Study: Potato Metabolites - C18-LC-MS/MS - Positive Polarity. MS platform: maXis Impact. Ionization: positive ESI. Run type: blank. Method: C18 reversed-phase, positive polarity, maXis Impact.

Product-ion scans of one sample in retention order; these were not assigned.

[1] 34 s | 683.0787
VERY STRONG (over 50%): 622.029
STRONG (20 to 50%): 623.040
MEDIUM (5 to 20%): 540.004,558.021
WEAK (up to 5%): 624.042,254.130,545.918,622.328

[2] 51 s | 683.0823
VERY STRONG (over 50%): 622.027
MEDIUM (5 to 20%): 623.033,540.010,477.981,458.016,413.965
WEAK (up to 5%): 307.002,623.236,558.013,622.169

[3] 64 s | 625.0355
VERY STRONG (over 50%): 622.029
STRONG (20 to 50%): 623.031
MEDIUM (5 to 20%): 540.005,558.015,477.988
WEAK (up to 5%): 393.969,455.985

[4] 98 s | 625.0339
VERY STRONG (over 50%): 622.029
STRONG (20 to 50%): 623.031
MEDIUM (5 to 20%): 540.005,393.970,558.015,477.988
WEAK (up to 5%): 475.992,455.987

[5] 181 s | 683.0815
VERY STRONG (over 50%): 622.029
MEDIUM (5 to 20%): 623.032,540.007,624.030,478.001,208.923,621.604,472.875,621.876,442.344

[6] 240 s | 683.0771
VERY STRONG (over 50%): 622.027
STRONG (20 to 50%): 623.032
MEDIUM (5 to 20%): 540.003,621.767,624.041,489.998,441.032,355.937,347.717,460.146

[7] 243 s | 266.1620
VERY STRONG (over 50%): 123.045
STRONG (20 to 50%): 222.113,112.115
MEDIUM (5 to 20%): 165.060,105.037,123.074,124.046,146.073,156.958,157.010

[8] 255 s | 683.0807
VERY STRONG (over 50%): 622.032
MEDIUM (5 to 20%): 623.032,84.079,624.050,558.012,425.911,163.047,167.981,344.105,448.791

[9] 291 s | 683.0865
VERY STRONG (over 50%): 622.027
STRONG (20 to 50%): 623.024
MEDIUM (5 to 20%): 540.015,624.045,617.827,249.900,132.987,558.033,477.996,681.326

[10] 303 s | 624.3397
VERY STRONG (over 50%): 622.029
MEDIUM (5 to 20%): 540.007,477.988,393.972,558.017
WEAK (up to 5%): 475.994,331.952

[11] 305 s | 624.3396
VERY STRONG (over 50%): 622.028
MEDIUM (5 to 20%): 540.007,477.989,558.018
WEAK (up to 5%): 393.972,415.967,475.994,455.985

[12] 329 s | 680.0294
VERY STRONG (over 50%): 622.028
MEDIUM (5 to 20%): 243.138,86.098,636.650,114.054,299.133,130.064,256.109,283.846,359.257

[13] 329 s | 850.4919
VERY STRONG (over 50%): 850.493
MEDIUM (5 to 20%): 149.027,529.015,495.086,694.981,107.969,687.344,129.100,320.936,846.152

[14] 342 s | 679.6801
VERY STRONG (over 50%): 622.030
STRONG (20 to 50%): 159.089
MEDIUM (5 to 20%): 98.098,130.047,215.141,102.058,119.049,540.001,558.040,359.231

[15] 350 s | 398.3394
VERY STRONG (over 50%): 398.340
MEDIUM (5 to 20%): 199.140,115.961,204.971,136.963,123.083,269.938,155.088,187.029
WEAK (up to 5%): 157.972

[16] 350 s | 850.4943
VERY STRONG (over 50%): 850.492
MEDIUM (5 to 20%): 226.113,770.192,226.161,639.830,272.167,284.208,807.482,363.919,763.513

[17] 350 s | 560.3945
VERY STRONG (over 50%): 560.396
MEDIUM (5 to 20%): 129.105,505.046,168.066,558.381,387.240,536.224,545.792,199.168,313.142

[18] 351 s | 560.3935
VERY STRONG (over 50%): 560.392
MEDIUM (5 to 20%): 129.098,465.939
WEAK (up to 5%): 393.207,143.116,230.153,475.161,107.967,415.166,449.988

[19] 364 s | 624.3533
VERY STRONG (over 50%): 622.029
MEDIUM (5 to 20%): 540.007,558.015,477.988
WEAK (up to 5%): 475.993,393.970

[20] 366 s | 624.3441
VERY STRONG (over 50%): 622.029
MEDIUM (5 to 20%): 540.005,558.015,477.986
WEAK (up to 5%): 475.994,393.970

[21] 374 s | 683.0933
VERY STRONG (over 50%): 622.027
STRONG (20 to 50%): 623.027
MEDIUM (5 to 20%): 476.983,587.912,119.050,117.033,539.994,183.150,168.045,201.126

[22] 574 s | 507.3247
VERY STRONG (over 50%): 507.328
MEDIUM (5 to 20%): 127.037,171.205,456.286,316.987,270.913,321.230,465.009,398.893,231.945

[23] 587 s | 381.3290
VERY STRONG (over 50%): 381.327
STRONG (20 to 50%): 129.045
MEDIUM (5 to 20%): 95.006,347.292,363.316,365.297,364.323,127.035,145.047,160.193

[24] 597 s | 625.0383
VERY STRONG (over 50%): 622.029
STRONG (20 to 50%): 623.031
MEDIUM (5 to 20%): 540.007,558.020,477.989
WEAK (up to 5%): 475.994,393.972,541.008

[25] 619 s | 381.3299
VERY STRONG (over 50%): 381.327
STRONG (20 to 50%): 145.043
MEDIUM (5 to 20%): 364.328,365.343,113.013,129.049,95.007,168.020,115.965,229.011

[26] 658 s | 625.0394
VERY STRONG (over 50%): 622.028
STRONG (20 to 50%): 623.031,540.005
MEDIUM (5 to 20%): 558.012,477.991,541.010,475.991,393.969,455.993,311.955

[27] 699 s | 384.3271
VERY STRONG (over 50%): 384.328
MEDIUM (5 to 20%): 130.051,111.065,382.408,109.033,132.047,109.062,176.104,122.062,112.042

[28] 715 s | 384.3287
VERY STRONG (over 50%): 384.330
MEDIUM (5 to 20%): 382.329,203.060,96.930,111.038,156.958,130.051,248.887,228.016,344.346

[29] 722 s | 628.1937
VERY STRONG (over 50%): 355.070,223.063
STRONG (20 to 50%): 299.063,356.067,371.098,225.042,285.009
MEDIUM (5 to 20%): 281.050,266.999,341.018

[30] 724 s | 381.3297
VERY STRONG (over 50%): 381.331
STRONG (20 to 50%): 171.062,113.022,145.041,365.296,193.095,147.034,149.057,158.061,246.892
